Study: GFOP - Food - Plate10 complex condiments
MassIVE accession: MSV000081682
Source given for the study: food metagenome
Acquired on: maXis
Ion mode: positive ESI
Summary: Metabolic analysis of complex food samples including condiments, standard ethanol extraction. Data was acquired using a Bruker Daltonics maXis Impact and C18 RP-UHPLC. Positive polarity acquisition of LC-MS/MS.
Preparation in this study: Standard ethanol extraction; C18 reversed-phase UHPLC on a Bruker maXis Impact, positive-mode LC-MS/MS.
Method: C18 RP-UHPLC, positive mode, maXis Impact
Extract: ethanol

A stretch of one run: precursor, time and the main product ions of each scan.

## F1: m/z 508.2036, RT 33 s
166.0861 : 100%;
120.0799 : 80%;
121.0810 : 11%;
167.0883 : 9%;
149.0607 : 4%;
145.0484 : 4%;
180.0850 : 3%;
268.0319 : 3%;
130.0672 : 3%

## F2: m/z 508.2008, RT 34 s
166.0851 : 100%;
120.0810 : 83%;
167.0917 : 12%;
121.0831 : 10%;
149.0616 : 7%;
331.1313 : 4%;
163.0358 : 4%

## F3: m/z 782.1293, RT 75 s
144.0800 : 100%;
622.0281 : 22%;
161.1085 : 18%;
145.0835 : 8%;
162.1104 : 6%;
623.0313 : 4%

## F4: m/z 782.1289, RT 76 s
144.0805 : 100%;
161.1074 : 24%;
622.0303 : 22%;
145.0845 : 14%;
162.1108 : 3%;
623.0235 : 2%

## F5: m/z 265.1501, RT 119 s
177.0536 : 100%;
145.0271 : 74%;
123.0442 : 30%;
117.0345 : 22%;
149.0586 : 19%;
222.1090 : 10%;
98.9755 : 9%;
119.0851 : 7%;
91.0547 : 6%;
131.0894 : 6%;
112.1087 : 6%;
178.0553 : 6%;
150.0622 : 5%

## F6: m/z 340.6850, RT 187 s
120.0800 : 100%;
147.0437 : 65%;
129.1026 : 51%;
84.0808 : 13%;
226.1187 : 12%;
121.0847 : 10%;
103.0569 : 10%;
119.0472 : 9%;
157.0625 : 8%;
148.0499 : 8%;
244.1317 : 8%;
313.1502 : 6%;
175.0723 : 5%;
209.0884 : 5%;
130.0523 : 4%;
130.1076 : 4%

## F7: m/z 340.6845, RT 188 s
120.0804 : 100%;
129.1016 : 58%;
147.0441 : 42%;
84.0806 : 15%;
103.0524 : 11%;
119.0486 : 10%;
121.0832 : 10%;
226.1207 : 9%;
209.0906 : 8%;
130.1052 : 6%;
86.0958 : 4%;
157.0610 : 4%;
184.1078 : 4%;
148.0453 : 3%;
331.1596 : 3%;
208.1093 : 3%;
175.0706 : 3%;
91.0544 : 3%

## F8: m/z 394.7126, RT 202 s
241.1294 : 100%;
136.0759 : 83%;
371.2417 : 77%;
286.1529 : 69%;
258.1559 : 58%;
86.0971 : 50%;
102.0551 : 42%;
269.1271 : 40%;
132.1011 : 40%;
112.0881 : 34%;
84.0448 : 32%;
197.1288 : 31%;
199.1080 : 30%;
227.1030 : 23%;
243.1355 : 22%;
354.2185 : 20%;
157.1090 : 20%;
372.2404 : 19%;
129.1012 : 18%;
242.1316 : 18%;
137.0787 : 18%;
382.2076 : 15%

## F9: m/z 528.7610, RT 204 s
133.0599 : 100%;
136.0755 : 57%;
227.1143 : 55%;
244.1414 : 33%;
143.1174 : 25%;
86.0969 : 20%;
185.0917 : 17%;
407.2049 : 13%;
390.1821 : 12%;
228.1176 : 11%;
379.2079 : 9%;
405.1818 : 9%;
348.1592 : 8%;
320.1585 : 7%;
70.0657 : 7%;
209.1013 : 7%;
246.1467 : 7%;
157.0981 : 7%;
137.0807 : 7%;
365.1845 : 7%;
134.0650 : 7%;
87.0996 : 6%

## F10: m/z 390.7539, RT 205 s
244.1295 : 100%;
147.0760 : 77%;
84.0815 : 49%;
183.1508 : 42%;
130.0493 : 41%;
181.1327 : 33%;
129.1021 : 32%;
70.0660 : 29%;
341.2577 : 28%;
211.1441 : 27%;
197.1656 : 26%;
200.1763 : 25%;
323.2447 : 23%;
227.1023 : 21%;
169.1353 : 19%;
210.1605 : 16%;
313.2625 : 10%;
115.0861 : 9%;
86.0965 : 9%;
148.0802 : 9%;
324.2393 : 8%;
245.1295 : 8%

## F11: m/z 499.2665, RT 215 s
324.1566 : 100%;
133.0609 : 89%;
185.1664 : 77%;
227.1042 : 48%;
86.0968 : 43%;
195.1134 : 37%;
213.1610 : 35%;
296.1614 : 22%;
325.1572 : 19%;
342.2021 : 18%;
437.2422 : 18%;
411.1913 : 18%;
296.1270 : 17%;
246.1454 : 15%;
409.2469 : 15%;
185.0928 : 15%;
197.1293 : 13%;
157.0967 : 13%;
167.1192 : 12%;
429.2354 : 12%;
102.0547 : 12%;
186.1682 : 11%

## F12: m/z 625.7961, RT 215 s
616.7900 : 100%;
617.2921 : 65%;
623.0338 : 58%;
535.7642 : 46%;
622.0318 : 31%;
303.0516 : 30%;
592.3876 : 27%;
617.7939 : 24%;
536.2661 : 23%;
624.0375 : 11%;
145.0506 : 10%;
593.3914 : 10%;
618.2968 : 8%;
536.7681 : 8%;
540.0079 : 7%;
541.0125 : 6%;
127.0392 : 6%;
465.1049 : 5%;
163.0608 : 5%;
304.0550 : 5%;
85.0283 : 4%;
477.9911 : 3%

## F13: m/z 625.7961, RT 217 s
623.0352 : 100%;
622.0323 : 58%;
616.7908 : 44%;
303.0514 : 37%;
617.2917 : 29%;
535.7655 : 19%;
624.0341 : 14%;
617.7961 : 12%;
592.3826 : 10%;
536.2653 : 9%;
540.0107 : 9%;
541.0103 : 7%;
477.9901 : 6%;
304.0529 : 5%;
536.7661 : 5%;
465.1029 : 4%;
593.3901 : 4%;
558.0173 : 4%;
145.0503 : 4%;
478.9940 : 3%;
393.9732 : 3%;
559.0243 : 3%

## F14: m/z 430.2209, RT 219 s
430.2148 : 100%;
110.0726 : 69%;
263.1429 : 46%;
249.1493 : 42%;
129.1042 : 38%;
84.0820 : 34%;
250.1954 : 30%;
293.1497 : 29%;
427.2015 : 29%;
70.0652 : 28%;
165.0910 : 27%;
234.1289 : 27%;
180.0622 : 27%;
235.1141 : 22%;
323.1570 : 20%;
120.0809 : 20%;
86.0968 : 18%;
155.0798 : 18%;
192.0687 : 18%;
268.2026 : 18%;
139.0759 : 16%

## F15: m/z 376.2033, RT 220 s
110.0720 : 100%;
129.1024 : 62%;
263.1395 : 60%;
197.1302 : 43%;
84.0450 : 42%;
86.0965 : 38%;
176.1184 : 28%;
120.0809 : 23%;
84.0810 : 22%;
226.1192 : 22%;
166.0618 : 19%;
70.0661 : 18%;
226.0838 : 17%;
181.0606 : 17%;
102.0552 : 16%;
264.1435 : 15%;
351.2527 : 11%;
251.1541 : 11%;
244.1292 : 10%;
129.0642 : 10%;
337.1504 : 10%;
243.1125 : 10%

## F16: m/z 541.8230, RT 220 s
147.0762 : 100%;
130.0503 : 63%;
260.1625 : 55%;
355.7033 : 30%;
86.0964 : 27%;
327.2183 : 22%;
356.2051 : 19%;
143.1177 : 17%;
101.0717 : 16%;
414.2465 : 15%;
412.2467 : 14%;
242.1541 : 14%;
256.1557 : 13%;
300.1874 : 13%;
397.2252 : 13%;
148.0787 : 10%;
243.1380 : 10%;
219.1018 : 10%;
297.1532 : 10%;
300.6872 : 9%;
171.1152 : 9%;
347.1942 : 9%

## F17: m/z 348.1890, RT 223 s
123.0446 : 100%;
222.1141 : 78%;
293.1880 : 24%;
165.0553 : 12%;
223.1184 : 9%;
124.0481 : 8%;
129.1397 : 8%;
137.0602 : 7%;
112.1120 : 5%;
294.1903 : 5%;
86.0967 : 2%

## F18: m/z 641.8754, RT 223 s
244.1302 : 100%;
147.0771 : 20%;
173.1301 : 17%;
245.1328 : 10%;
631.8009 : 8%;
227.1022 : 7%;
317.0645 : 6%;
86.0978 : 5%;
201.1243 : 5%;
550.7705 : 5%;
632.2953 : 4%;
70.0663 : 4%;
288.1580 : 4%;
244.0850 : 3%;
326.1842 : 3%;
129.1031 : 3%;
130.0507 : 3%;
530.2941 : 3%;
503.2477 : 3%;
197.1298 : 3%;
173.1053 : 3%;
148.0756 : 3%

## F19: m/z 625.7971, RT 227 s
616.7926 : 100%;
623.0358 : 78%;
617.2942 : 71%;
535.7665 : 53%;
622.0336 : 50%;
592.3877 : 39%;
536.2664 : 32%;
617.7931 : 24%;
145.0500 : 19%;
624.0361 : 15%;
593.3932 : 14%;
536.7689 : 12%;
127.0401 : 12%;
540.0124 : 10%;
163.0613 : 7%;
115.0393 : 7%;
541.0154 : 6%;
97.0287 : 6%;
535.2604 : 5%;
594.3989 : 5%;
133.0505 : 5%;
85.0270 : 5%

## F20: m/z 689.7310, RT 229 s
244.1315 : 100%;
173.1295 : 32%;
147.0768 : 18%;
201.1266 : 13%;
514.2845 : 13%;
354.2099 : 12%;
129.1043 : 12%;
245.1360 : 12%;
226.1202 : 12%;
227.1039 : 11%;
425.2513 : 10%;
470.7791 : 9%;
524.3273 : 8%;
504.2546 : 8%;
293.1905 : 7%;
216.1338 : 7%;
503.2488 : 7%;
198.1246 : 6%;
633.1459 : 6%;
169.1368 : 6%;
199.1065 : 6%;
471.2820 : 6%

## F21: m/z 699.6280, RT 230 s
217.1197 : 100%;
203.0871 : 26%;
696.3748 : 13%;
640.3569 : 12%;
86.0970 : 11%;
198.0916 : 11%;
199.1097 : 10%;
216.1004 : 9%;
218.1224 : 9%;
175.0879 : 8%;
316.1719 : 8%;
311.1751 : 8%;
697.3859 : 7%;
329.1868 : 6%;
674.3612 : 6%;
345.1443 : 6%;
187.1461 : 6%;
187.0734 : 5%;
283.1796 : 5%;
626.3597 : 5%;
631.8452 : 5%;
226.1562 : 4%

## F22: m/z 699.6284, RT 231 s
217.1200 : 100%;
203.0882 : 27%;
86.0971 : 27%;
199.1077 : 18%;
218.1215 : 13%;
274.1056 : 12%;
175.0931 : 12%;
696.3681 : 11%;
70.0654 : 11%;
198.0910 : 11%;
640.8646 : 10%;
640.3615 : 10%;
171.1146 : 10%;
102.0560 : 9%;
312.1887 : 8%;
129.1035 : 8%;
216.1013 : 7%;
181.0967 : 7%;
316.1709 : 7%;
697.3736 : 7%;
674.3701 : 7%;
226.1559 : 6%

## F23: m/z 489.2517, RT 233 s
403.1790 : 100%;
272.1373 : 75%;
166.0867 : 74%;
120.0816 : 61%;
315.1795 : 51%;
375.1820 : 36%;
404.1805 : 21%;
237.1231 : 16%;
293.1641 : 15%;
255.1098 : 15%;
188.0943 : 14%;
101.0723 : 14%;
183.1505 : 13%;
84.0457 : 12%;
273.1398 : 12%;
227.1192 : 11%;
386.1589 : 11%;
70.0654 : 11%;
167.0901 : 10%;
213.0903 : 10%;
202.0900 : 10%;
487.2184 : 9%

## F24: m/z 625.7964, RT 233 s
623.0374 : 100%;
622.0353 : 55%;
624.0375 : 16%;
540.0109 : 13%;
616.7938 : 10%;
541.0135 : 10%;
477.9960 : 5%;
617.2957 : 5%;
558.0222 : 4%;
535.7654 : 4%;
393.9753 : 3%;
536.2692 : 3%;
455.9897 : 3%;
559.0261 : 3%;
615.7864 : 3%;
413.9816 : 3%;
478.9942 : 2%;
534.7561 : 2%;
477.0001 : 2%;
475.9916 : 2%;
616.2855 : 2%

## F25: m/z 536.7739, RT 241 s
527.7692 : 100%;
528.2710 : 62%;
414.3407 : 22%;
528.7709 : 21%;
112.0768 : 10%;
415.3435 : 8%;
145.0499 : 7%;
529.2741 : 7%;
97.0290 : 4%;
133.0513 : 3%;
163.0625 : 3%;
115.0401 : 3%;
127.0403 : 3%;
85.0290 : 2%

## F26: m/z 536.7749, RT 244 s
527.7684 : 100%;
528.2701 : 60%;
414.3409 : 25%;
528.7709 : 22%;
415.3428 : 10%;
145.0503 : 9%;
526.7573 : 7%;
112.0774 : 6%;
527.2635 : 5%;
529.2720 : 4%;
115.0393 : 4%;
127.0391 : 3%;
163.0611 : 3%;
461.7523 : 3%;
200.1379 : 3%;
140.1085 : 2%;
161.1358 : 2%;
163.0441 : 2%;
215.1400 : 2%;
395.0293 : 2%;
85.0307 : 2%;
457.2058 : 2%

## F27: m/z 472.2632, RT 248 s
470.7509 : 100%;
461.7473 : 76%;
462.2478 : 33%;
452.7432 : 15%;
162.1277 : 12%;
462.7506 : 10%;
201.1226 : 8%;
391.1922 : 7%;
472.2590 : 7%;
86.0967 : 6%;
229.1216 : 5%;
453.2397 : 5%;
140.1075 : 5%;
183.1149 : 4%;
414.3430 : 4%;
228.1383 : 4%;
467.1449 : 4%;
433.3526 : 3%;
138.1314 : 3%;
255.2108 : 3%;
98.0977 : 3%;
166.1260 : 3%

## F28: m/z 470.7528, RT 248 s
470.7527 : 100%;
461.7477 : 68%;
432.3518 : 44%;
462.2502 : 34%;
162.1282 : 20%;
462.7515 : 15%;
452.7392 : 14%;
433.3556 : 12%;
414.3450 : 12%;
140.1088 : 8%;
453.2409 : 7%;
391.1916 : 7%;
145.0520 : 6%;
85.0296 : 6%;
127.0391 : 5%;
347.1046 : 4%;
453.7444 : 4%;
463.2563 : 4%;
163.0623 : 3%;
201.1253 : 3%;
86.0986 : 3%;
163.1336 : 3%

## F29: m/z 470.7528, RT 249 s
470.7524 : 100%;
461.7474 : 69%;
432.3529 : 45%;
462.2487 : 44%;
162.1292 : 22%;
462.7520 : 16%;
452.7424 : 14%;
433.3550 : 10%;
414.3406 : 10%;
140.1074 : 10%;
453.2438 : 10%;
127.0411 : 7%;
391.1888 : 7%;
145.0510 : 6%;
463.2590 : 5%;
396.3348 : 5%;
141.1119 : 4%;
347.1017 : 4%;
163.0605 : 4%;
163.1328 : 4%;
86.0972 : 3%;
120.0792 : 3%

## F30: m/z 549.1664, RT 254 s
271.0638 : 100%;
257.0822 : 18%;
272.0663 : 14%;
159.0932 : 3%;
370.1645 : 2%;
147.1152 : 2%;
258.0868 : 2%
